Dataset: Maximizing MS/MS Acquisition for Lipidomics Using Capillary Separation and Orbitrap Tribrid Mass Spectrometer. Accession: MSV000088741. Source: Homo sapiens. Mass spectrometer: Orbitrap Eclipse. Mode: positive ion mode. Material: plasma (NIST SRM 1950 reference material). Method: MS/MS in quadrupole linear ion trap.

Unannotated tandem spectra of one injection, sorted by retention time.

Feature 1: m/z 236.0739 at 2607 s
56.0250 43
57.0591 457
57.9840 160
58.9311 86
67.9480 26
74.0011 45
77.0270 96
86.9941 37
94.9891 434
102.1261 93
103.9690 66
105.0171 91
113.0201 28
133.0861 35
135.0420 75
141.0760 569
159.0550 63
160.1540 27
162.1540 28
162.9291 38
163.9621 27
170.9800 30
179.0230 162
180.0650 463
194.0950 37
207.9680 43
218.2390 26
219.0070 999

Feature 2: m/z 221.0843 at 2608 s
56.9081 60
69.0080 40
72.9700 215
74.0030 27
74.9621 71
82.9680 32
90.9980 215
93.0920 124
95.0461 42
97.0190 20
99.0351 23
105.0660 21
107.0220 25
109.0501 31
121.0100 53
122.9970 24
135.0860 40
139.0691 37
144.9921 21
149.0291 999
163.1171 48
177.0750 54
181.0500 23
205.2071 48
208.9890 84

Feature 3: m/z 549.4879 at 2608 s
67.0580 48
69.0900 90
71.0730 68
73.0020 59
81.0011 97
83.0431 91
85.0680 46
95.1270 131
96.1060 46
97.1030 79
109.1440 81
123.0780 33
137.1270 34
149.0430 230
166.9661 163
221.0060 610
225.0220 420
226.9890 58
237.2750 55
238.0540 35
239.0511 999
240.2400 37
281.0510 61
295.1050 304
299.0100 378
313.1530 46
355.1390 81
369.1520 324

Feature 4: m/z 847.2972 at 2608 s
90.9320 199
149.0551 572
167.0210 480
183.9410 359
221.0430 477
221.9940 447
225.0150 971
226.0670 538
234.8630 206
239.0840 999
240.1950 412
295.3600 220
296.3411 290
298.9510 367
300.9780 195
314.0260 219
343.2610 161
369.9541 287
383.4401 227
518.4930 233
524.4510 164
549.5480 264
550.6080 224
570.7600 457
629.2590 168
640.0110 162
791.0490 292
803.5000 249

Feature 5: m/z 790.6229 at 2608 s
86.1171 83
125.1150 27
142.0221 43
184.1151 999
185.0750 264
185.9541 154
649.6480 40
772.5250 28

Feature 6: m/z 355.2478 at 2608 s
56.9461 294
57.9860 52
68.9401 82
72.9841 739
74.0390 275
85.0351 87
89.1030 58
91.0321 754
92.0290 280
95.0421 38
97.0290 93
99.0011 101
102.1330 67
142.1430 57
161.0051 81
165.0430 88
176.0180 52
177.2280 70
202.0541 65
249.1111 67
250.0050 40
268.1580 71
268.9910 73
269.9561 129
278.1540 82
284.9821 422
286.0001 999
338.3451 85

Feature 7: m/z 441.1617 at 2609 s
54.9130 23
95.1190 36
99.0620 999
109.1330 24
123.0820 31
149.0341 30
153.0660 46
159.0641 111
180.9821 25
265.2580 47
341.2820 30
352.0880 378
357.1000 105
370.4400 62
370.8031 63
381.3130 57
385.1060 21
398.9791 26

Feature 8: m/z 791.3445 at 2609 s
120.9010 39
122.0990 21
135.1030 28
184.0130 999
184.8281 27
202.1710 25
227.2150 39
314.3581 236
315.3101 300
329.3071 22
336.2120 24
486.4120 20
493.2950 25
521.4111 40
531.9820 30
547.3890 28
549.9930 29
556.7100 22
651.4330 107
684.4440 66
775.3720 113

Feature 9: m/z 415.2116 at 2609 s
54.9820 20
71.0341 37
73.0520 53
74.0700 58
91.0460 60
98.9860 25
102.1221 34
103.0650 24
111.0220 37
119.1011 999
120.0560 592
123.1340 21
129.0130 32
132.9041 51
135.0261 36
216.2260 43
255.2290 21
344.8500 72
345.9970 156

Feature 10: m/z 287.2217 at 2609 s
56.9210 234
66.9661 113
69.0031 431
71.0440 156
72.9710 168
93.0940 90
95.1070 460
97.0800 173
99.0670 999
105.1100 92
107.1230 152
109.0550 247
111.0210 449
123.1151 255
124.9491 91
133.1020 188
135.0311 274
147.1110 292
149.0150 136
160.9840 261
163.0370 106
171.1000 95
175.0690 276
205.1950 96
227.1100 91
229.1431 106
268.9160 125
270.9041 128

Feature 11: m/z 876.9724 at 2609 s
313.6830 34
339.6760 52
576.1920 25
577.7570 999
578.8120 64
603.6520 818
605.3700 33

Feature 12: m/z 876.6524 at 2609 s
577.7870 648
578.6250 999
603.6890 295
604.5450 758

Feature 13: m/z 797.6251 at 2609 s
184.0880 999
185.1990 121
523.6230 69
524.5060 116
538.2780 34
552.3780 26

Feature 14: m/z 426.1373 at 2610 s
57.0520 41
71.0961 27
81.0700 45
83.0760 37
85.0710 43
87.0300 24
97.1070 31
101.1051 130
102.0990 38
123.0880 36
213.0481 26
228.9240 999
230.9440 41
232.1150 24
246.7530 38
270.1431 37
271.0630 616
288.9471 103
349.0190 315
355.1830 57
355.6570 775
356.1161 282
357.8730 64
369.6650 80
383.7780 288
384.2480 26
398.0200 34
409.1090 38

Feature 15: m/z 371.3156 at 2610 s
56.9390 119
72.9931 950
73.9650 120
75.0821 180
91.0241 796
92.0871 98
93.0210 166
101.1120 198
111.0990 297
112.0610 87
128.9751 289
130.0330 131
131.1140 114
147.0390 149
148.0030 77
148.9890 139
150.8890 101
168.9670 95
250.1990 94
267.0250 76
271.0550 218
284.9380 450
286.1100 166
286.9490 999
300.9550 92
355.1130 354
356.9900 480
359.6910 256

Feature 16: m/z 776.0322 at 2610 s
184.0531 95
315.2631 184
316.3070 123
356.6840 119
384.2310 81
384.8470 486
399.7750 152
400.8200 228
425.7800 143
426.8270 603
441.8560 250
468.9391 535
472.7590 110
483.9090 368
495.8500 161
509.8841 81
510.9441 999
514.8151 707
515.8380 157
526.8950 233
542.9380 711
553.0480 206
564.7130 187
578.9481 688
592.0040 322
592.6960 75
606.0031 460
715.9900 643

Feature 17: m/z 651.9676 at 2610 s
267.1951 33
357.9970 52
383.7860 258
397.8160 27
398.4200 47
398.8150 88
424.6731 51
425.3820 75
425.8560 412
440.1140 52
440.7630 120
441.2300 44
443.7940 31
467.9050 523
482.4680 34
482.8890 104
484.0341 72
509.9950 546
513.7681 48
514.8180 32
525.0181 263
541.8860 46
552.0060 999
552.7220 39
556.8830 44
583.9830 183
584.3470 37
633.7581 42

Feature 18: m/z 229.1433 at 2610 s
54.9520 110
56.9571 39
69.0680 153
71.0190 32
73.0360 26
81.0360 26
83.0620 49
88.1030 97
95.0741 68
97.0660 32
100.1180 999
101.0660 27
105.0441 54
107.9940 51
109.1060 26
114.0640 154
114.9860 76
123.0830 30
128.8721 23
133.1001 21
141.0340 24
142.0600 27
151.0200 50
158.9650 35
211.1301 28

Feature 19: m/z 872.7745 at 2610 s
79.0660 53
81.0401 195
83.0120 54
95.1091 205
107.1290 50
109.1121 166
121.0240 55
123.1460 131
135.0171 59
147.0950 53
161.1930 55
244.9280 44
263.2900 79
264.2710 54
552.5670 59
573.5071 154
574.4690 298
575.5010 565
576.0760 56
576.4930 999
576.9971 105
577.4910 50
578.5530 113
599.3510 147
599.6580 164
600.2880 60
600.6240 598
602.5361 168

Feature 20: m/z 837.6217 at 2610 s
86.0871 63
124.9731 28
184.1070 999
185.0670 147
186.0030 24
426.1170 22
537.6561 43
538.6300 82
552.4521 34
563.5511 37
563.8970 21
564.5100 88
566.5960 76
577.5381 58
578.5590 36
632.4930 20
654.6370 247
778.6040 107
778.9890 20

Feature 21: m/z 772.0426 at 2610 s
149.0360 227
166.9121 198
183.9710 656
221.1120 586
224.8940 269
225.8300 210
239.0200 878
240.0850 793
295.0621 317
296.1210 206
299.0790 655
353.7791 173
354.9931 166
369.0621 223
381.6671 475
423.7880 580
438.9290 190
480.4431 190
480.8380 389
507.8440 999
511.8090 804
520.7390 181
539.8430 434
575.8790 393
588.7661 283
589.1980 164
602.8911 240
712.9971 608

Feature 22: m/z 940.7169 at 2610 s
81.1050 56
95.0740 164
97.1031 34
105.9240 34
107.9640 62
109.0521 97
121.0530 78
135.0791 99
158.9460 41
203.2020 35
217.0911 48
265.2260 52
347.2881 40
551.5820 68
591.5131 288
591.9871 60
598.4850 36
599.4600 62
599.8120 80
617.5870 33
641.6161 134
653.4500 116
653.7590 62
668.6500 36
855.4330 44
855.7900 999
856.3660 82
905.6830 68

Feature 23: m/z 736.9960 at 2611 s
184.0770 154
357.0420 222
384.7660 342
399.6740 240
426.7060 737
440.8360 200
468.7890 407
469.1900 192
483.8640 238
510.9331 999
514.1820 254
525.9210 664
537.8521 157
552.7950 280
553.1010 387
553.4030 164
574.8901 221
577.5690 221
585.1141 220
619.7000 170
620.0270 345
621.6520 239
658.7540 164
659.0870 237
665.7531 179
695.1740 234
718.8160 201
719.2120 157

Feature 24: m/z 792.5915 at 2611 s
83.0630 26
86.0350 37
95.1250 34
121.0691 29
141.9790 22
147.0880 27
184.0580 999
264.2250 70
285.0690 22
314.3661 137
315.3180 222
315.6620 71
493.4081 21
495.0530 26
495.4020 24
519.4340 37
521.5350 22
528.4010 24
609.6190 33
651.6411 73
711.6171 26
733.3850 35
739.8770 22
772.2660 23
774.7180 24
775.0950 29
775.4230 31

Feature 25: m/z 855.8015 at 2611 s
81.0561 10
83.0641 6
85.0610 7
95.0141 14
123.0630 5
265.2220 7
551.5651 60
573.6180 70
577.5780 118
579.6610 7
580.4990 5
582.6050 6
599.5900 147
855.8010 999

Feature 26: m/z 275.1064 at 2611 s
54.9571 63
57.0860 78
67.0690 94
71.0660 51
80.9750 82
82.9400 68
89.0310 97
92.9510 46
95.0790 244
105.0600 999
107.0750 58
109.1460 139
110.9630 63
123.0710 233
133.0740 103
134.8741 121
148.0070 50
149.0421 132
161.0960 51
165.0691 70
177.0450 65
191.1481 74
197.0701 450
201.0980 92
215.1031 131
218.9270 91
233.2190 57
256.9050 50

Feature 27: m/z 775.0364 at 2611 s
184.0730 125
314.3210 562
315.3711 999
355.7740 146
370.8581 83
383.7411 305
398.6761 80
399.7490 69
424.8011 68
425.8560 413
439.8590 71
440.7450 89
466.9160 135
467.8770 316
481.9420 71
482.9190 157
508.8070 118
509.9250 529
513.8171 367
525.9471 92
536.8290 67
540.8470 70
541.8771 332
551.9050 107
577.9940 301
590.9641 134
604.9730 277
715.0291 309

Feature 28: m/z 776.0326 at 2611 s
357.9300 200
385.0540 240
385.8720 493
400.7700 214
426.8230 542
427.7070 462
441.7570 243
442.8630 616
468.9800 189
469.8740 999
483.7101 178
484.8521 350
496.7511 258
510.8281 446
511.7251 590
512.0991 656
514.8650 237
515.8320 532
516.9060 254
526.7751 201
527.8890 231
542.8431 238
543.9941 800
564.9040 320
579.9280 616
592.9620 464
606.9470 422
717.0030 759

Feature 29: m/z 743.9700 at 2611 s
184.0680 66
355.1070 90
385.0010 84
399.9140 64
412.7890 340
426.9180 52
427.7761 244
428.8110 60
441.7521 75
454.8040 285
455.2380 45
468.7990 60
469.8660 163
470.2361 66
496.7900 391
497.2710 70
511.7990 689
512.2670 67
525.7620 65
526.1430 78
537.9191 67
538.9520 999
564.9490 42
578.9180 154
617.6400 58
619.8630 57
620.7661 915
743.9661 468

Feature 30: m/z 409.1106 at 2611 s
56.9530 34
71.0150 52
85.0640 26
95.0751 36
101.0021 29
109.0811 24
111.0610 30
179.9990 21
192.9550 25
217.1070 21
228.9991 999
231.1290 42
241.1990 31
246.8400 23
270.9250 799
288.9361 31
326.2270 20
348.9611 61
352.6741 60
381.2981 26
391.4641 44

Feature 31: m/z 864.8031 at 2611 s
80.9600 368
86.0930 366
94.9260 280
109.1100 251
136.1010 181
142.8530 263
146.9830 346
184.1671 976
185.0681 265
202.0450 303
263.3040 343
327.0950 193
430.3611 190
467.5710 212
524.2391 266
551.4380 329
565.6810 468
567.2730 207
575.5050 467
578.5790 359
598.5080 205
599.3300 238
606.3511 275
630.7020 205
722.5380 198
781.6030 999
816.6340 274
830.6710 196

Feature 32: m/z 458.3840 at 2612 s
71.0941 116
83.0771 70
88.1090 262
109.0471 140
120.9581 62
127.1610 999
152.9681 191
164.8690 73
166.1880 67
180.9720 363
184.9930 317
198.7710 134
202.1430 95
202.9921 323
236.0420 64
283.1280 60
308.3170 597
315.0551 91
356.6620 65
357.0150 72
358.2900 72
358.8590 187
363.3451 129
369.2901 78
374.7440 90
393.8251 77
402.8380 56
440.2810 98

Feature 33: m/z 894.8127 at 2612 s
88.1231 999
94.9761 48
130.9340 39
179.1340 44
219.1521 50
262.0891 55
264.1810 104
339.2480 50
340.0640 40
341.0881 163
356.9680 46
470.8090 41
484.1170 37
593.2680 85
594.2680 42
595.5190 77
602.4141 38
611.1820 37
620.4781 43
626.5250 318
634.4351 36
638.6321 39
649.0350 41
749.4921 66
750.6170 111
754.0450 67
783.8510 71
809.6620 271

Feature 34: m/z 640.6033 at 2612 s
80.9650 49
89.0820 36
95.0590 62
97.0940 81
102.0651 39
134.9560 122
147.1460 99
153.0170 105
158.9591 40
161.1781 130
163.0090 44
165.1830 46
175.0550 53
189.0830 37
215.0520 72
257.2070 76
285.1481 59
311.1430 45
315.0231 38
325.6800 39
341.2650 75
369.0210 68
369.4000 999
473.6851 34
518.4560 43
569.7061 58
605.6351 165
622.7660 103

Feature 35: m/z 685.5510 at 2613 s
72.9381 32
80.9520 35
90.9650 28
167.1270 29
202.1451 35
221.0160 63
225.1100 80
226.1080 29
240.0560 56
272.2660 30
282.1660 29
285.2090 33
299.1080 38
299.8860 30
355.1450 46
355.9810 45
359.1000 121
360.0670 78
429.0210 48
429.3670 34
429.8250 60
430.1440 104
430.5150 36
454.7010 36
521.5180 33
570.5660 999
571.2081 32
667.5991 40

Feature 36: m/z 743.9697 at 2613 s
72.9640 107
184.1461 577
285.8640 80
286.3020 999
356.9691 78
400.7380 118
401.9011 79
413.7721 105
414.3810 80
414.7620 97
430.0010 182
431.1851 93
456.8500 310
485.7610 105
498.3530 121
498.9650 577
513.0251 237
513.7890 448
516.9031 103
526.9041 104
527.8701 153
539.8810 102
540.2370 87
540.9110 565
580.6091 119
622.9041 533
623.3350 123
636.2590 80

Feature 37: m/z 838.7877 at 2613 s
86.0710 73
111.0790 48
125.0431 30
184.0090 999
184.8200 62
185.1380 42
374.1430 30
396.0800 24
509.9410 49
537.6200 28
551.5260 25
551.9350 28
552.5020 152
554.8710 21
565.6460 22
566.5740 144
577.5910 28
580.5290 50
583.6721 43
656.6470 48
657.3721 28
812.2030 30

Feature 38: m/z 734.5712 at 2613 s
102.0320 21
183.9861 999
184.9171 171
426.0970 23
577.9440 32
619.0311 24
657.7620 26
675.5200 35

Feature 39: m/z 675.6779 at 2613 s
81.0360 41
95.1100 28
109.1321 51
135.1290 72
147.1200 73
149.1091 42
161.0840 104
175.1210 34
184.1250 106
203.1720 48
215.1461 39
243.2810 35
247.2950 30
257.2810 32
259.2581 49
273.2450 24
287.2580 43
369.3411 999
383.7531 101
398.7401 25
399.7370 24
425.8210 100
440.7231 32
467.8590 84
482.8630 24
509.9611 84
524.9240 58
552.0300 153

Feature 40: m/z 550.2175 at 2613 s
69.0141 47
71.0890 71
81.0630 63
84.1090 30
86.0451 30
95.0990 111
96.1141 40
109.0000 52
123.0200 35
221.1231 48
222.2230 37
223.0350 38
224.0460 33
226.0351 36
227.0060 62
239.0770 76
240.1860 128
241.0090 46
242.0150 55
356.7271 312
372.1010 39
383.8010 76
384.7670 999
425.8441 31
426.8160 580
468.9130 377
497.3491 37
510.9701 157

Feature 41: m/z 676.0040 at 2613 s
95.0890 46
109.1200 46
135.1430 74
147.1010 98
149.0981 37
161.0560 100
175.1771 40
189.0430 32
233.2280 41
243.1810 40
257.1201 42
287.3120 39
355.8191 114
369.3740 999
370.7710 37
382.8130 53
383.8830 319
399.8500 75
425.7200 168
426.0880 68
440.8880 124
467.8200 276
482.8000 66
483.1411 30
509.9520 184
524.9531 219
551.9880 398
583.9740 57

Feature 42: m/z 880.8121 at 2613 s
73.9660 330
81.0500 114
83.0950 108
85.0811 57
96.0500 56
109.0800 88
150.1130 54
184.0870 215
265.1871 73
266.1990 78
305.9020 61
551.7690 62
576.5311 67
577.5470 156
578.5820 501
579.5671 922
580.6380 999
581.4730 679
582.0560 94
583.6330 61
603.5280 83
604.6340 104
605.6400 451
606.6100 566
607.2600 158
607.6670 451
624.5060 86
880.8000 904

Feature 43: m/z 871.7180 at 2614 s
80.9880 138
95.0830 244
111.0131 122
147.0320 220
151.1441 103
184.0081 212
385.3960 114
498.6030 103
511.6570 103
527.3171 139
573.4860 245
574.5261 638
575.1390 201
575.5360 146
576.5730 432
577.0640 146
593.5450 109
598.5500 177
599.5210 344
600.6060 104
691.1100 103
693.4921 111
701.4141 141
733.2870 136
785.7880 135
811.8370 111
853.6330 125
871.7250 999

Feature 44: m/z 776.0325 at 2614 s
358.7761 143
359.7320 312
386.6980 278
388.0121 380
402.7050 233
428.8971 457
444.6550 204
470.8971 298
471.7900 382
476.0001 143
485.7511 137
486.8450 141
513.0651 302
513.8491 999
516.7991 304
517.7700 457
528.9310 166
540.9720 177
545.6360 181
545.9470 261
556.0021 214
566.9870 244
567.8810 324
581.9930 658
594.9750 234
609.1000 557
612.8650 158
718.9270 605

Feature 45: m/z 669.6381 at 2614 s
80.9951 98
83.0671 33
109.1050 61
121.1180 57
124.9890 27
135.0910 78
147.0290 130
148.0201 62
151.1500 35
161.1880 104
162.0301 66
175.1631 124
176.2170 44
189.0511 33
190.1861 41
203.0981 64
233.1571 60
243.1431 44
248.2250 34
259.2401 33
273.1350 62
287.2090 35
369.2850 485
370.3850 999
371.3560 124
371.7480 33
372.3510 82
669.6330 166

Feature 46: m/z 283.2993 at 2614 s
54.9081 113
57.0201 34
69.0860 22
88.0881 415
142.0500 999

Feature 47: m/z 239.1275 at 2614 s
44.9681 173
54.9281 60
56.9970 210
59.0240 56
68.9880 65
73.0061 359
81.0980 101
83.0160 51
89.0470 200
91.0970 432
94.9830 119
105.0061 234
106.9840 46
108.9980 83
119.1080 66
123.1300 173
125.1120 78
132.9530 83
136.9830 54
151.0930 52
155.0760 55
161.0370 55
162.9920 86
165.1080 45
183.1710 57
196.9470 63
203.0770 52
221.0450 999

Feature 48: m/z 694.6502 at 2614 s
356.7010 150
369.2551 57
371.4100 47
384.7980 263
395.3020 70
398.8500 110
399.7020 93
400.1470 43
426.7180 186
427.0800 172
441.8120 90
442.7300 63
468.8080 471
482.7320 44
483.8640 196
484.9880 43
498.8591 54
510.9790 447
524.9040 52
525.8330 280
526.1380 120
551.4430 50
552.9901 999
557.7170 71
558.0790 63
584.9110 371
589.0820 61
635.0140 125

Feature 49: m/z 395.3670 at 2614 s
54.9610 70
56.9310 110
68.9550 78
81.1110 132
83.0360 79
95.0790 76
96.9440 57
104.9920 63
106.9671 52
109.1420 65
121.1240 159
125.0050 42
147.0730 115
149.1310 95
159.1730 113
161.0871 121
173.0420 94
175.1280 104
187.1900 42
189.1040 44
215.1320 94
224.9061 52
311.3111 46
317.1350 46
331.3270 45
367.4310 50
377.3800 120
395.3650 999

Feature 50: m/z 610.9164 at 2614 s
72.9920 67
90.9731 86
148.9520 53
167.0101 83
221.1380 78
239.2091 149
239.8990 87
284.8321 112
285.9271 67
298.9311 165
300.1820 99
355.0601 693
356.1190 999
356.8851 76
378.7671 46
384.6590 115
385.0490 85
415.9680 154
418.8351 64
420.7660 52
426.7310 106
427.1331 67
468.7280 150
469.1410 90
484.0550 75
510.9241 140
514.7191 93
542.9811 64

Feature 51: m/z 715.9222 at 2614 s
356.9481 309
371.9211 113
384.8210 974
398.7890 116
399.8600 332
400.7310 175
425.5120 67
425.9160 73
426.7990 999
440.8960 141
441.7231 286
468.7790 745
483.5710 124
483.9300 238
495.7860 79
510.6010 86
510.9821 849
511.6520 69
514.9000 369
515.8060 105
521.8671 155
536.8250 194
542.9500 388
563.9290 138
564.8320 185
578.9280 591
591.9171 236
606.0590 460
